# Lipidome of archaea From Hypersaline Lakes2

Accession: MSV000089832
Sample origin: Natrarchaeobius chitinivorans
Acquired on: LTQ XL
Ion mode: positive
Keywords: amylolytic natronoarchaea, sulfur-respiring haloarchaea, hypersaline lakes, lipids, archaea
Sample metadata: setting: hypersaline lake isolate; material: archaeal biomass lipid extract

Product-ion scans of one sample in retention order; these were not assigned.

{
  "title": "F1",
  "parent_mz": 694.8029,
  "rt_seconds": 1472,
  "mz": [309.356, 310.380, 311.325, 692.764],
  "rel_int": [999, 240, 869, 107]
}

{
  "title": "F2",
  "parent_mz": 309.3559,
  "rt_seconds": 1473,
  "mz": [107.129, 111.080, 126.965, 133.117, 149.077, 151.145, 178.981, 221.155, 250.305, 292.315],
  "rel_int": [266, 251, 291, 606, 338, 305, 226, 342, 999, 280]
}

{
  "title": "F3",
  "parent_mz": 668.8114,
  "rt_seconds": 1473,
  "mz": [283.323, 309.324, 311.352, 312.388],
  "rel_int": [999, 153, 936, 183]
}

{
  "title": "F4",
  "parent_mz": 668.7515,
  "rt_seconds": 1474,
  "mz": [283.333, 666.618],
  "rel_int": [999, 40]
}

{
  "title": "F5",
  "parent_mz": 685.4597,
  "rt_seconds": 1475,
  "mz": [177.228, 221.210, 265.238, 271.238, 309.338, 315.226, 353.337, 503.385, 597.523, 641.583],
  "rel_int": [378, 256, 281, 380, 283, 435, 235, 999, 432, 396]
}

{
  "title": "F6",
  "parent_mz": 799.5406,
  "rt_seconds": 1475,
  "mz": [177.120, 221.144, 265.214, 309.264, 341.322, 353.217, 385.246, 547.417, 711.513, 755.573],
  "rel_int": [399, 319, 334, 442, 648, 362, 888, 999, 371, 526]
}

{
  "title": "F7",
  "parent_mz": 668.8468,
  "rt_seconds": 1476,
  "mz": [284.339, 311.316, 312.333, 666.705],
  "rel_int": [155, 999, 189, 46]
}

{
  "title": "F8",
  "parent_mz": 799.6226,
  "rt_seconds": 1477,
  "mz": [177.187, 221.223, 265.166, 309.198, 341.306, 353.392, 385.282, 547.409, 711.642, 755.519],
  "rel_int": [288, 265, 399, 426, 635, 298, 793, 999, 419, 463]
}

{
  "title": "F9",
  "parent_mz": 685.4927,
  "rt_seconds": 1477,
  "mz": [177.107, 221.277, 265.185, 271.190, 309.202, 315.229, 353.304, 503.289, 597.537, 641.452],
  "rel_int": [360, 424, 380, 402, 386, 488, 276, 999, 427, 434]
}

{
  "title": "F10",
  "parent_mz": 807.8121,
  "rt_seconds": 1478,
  "mz": [211.137, 357.415, 373.326, 509.535, 527.467, 653.482, 654.523, 733.573, 734.731, 789.678],
  "rel_int": [338, 765, 808, 266, 771, 999, 437, 751, 310, 235]
}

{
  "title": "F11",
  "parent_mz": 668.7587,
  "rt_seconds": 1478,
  "mz": [283.292, 284.302, 309.377, 311.374, 666.713],
  "rel_int": [999, 162, 191, 863, 41]
}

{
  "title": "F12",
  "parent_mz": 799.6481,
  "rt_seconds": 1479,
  "mz": [177.211, 265.188, 309.273, 341.210, 353.217, 385.343, 441.322, 547.394, 711.524, 755.632],
  "rel_int": [326, 499, 496, 667, 505, 915, 346, 999, 513, 600]
}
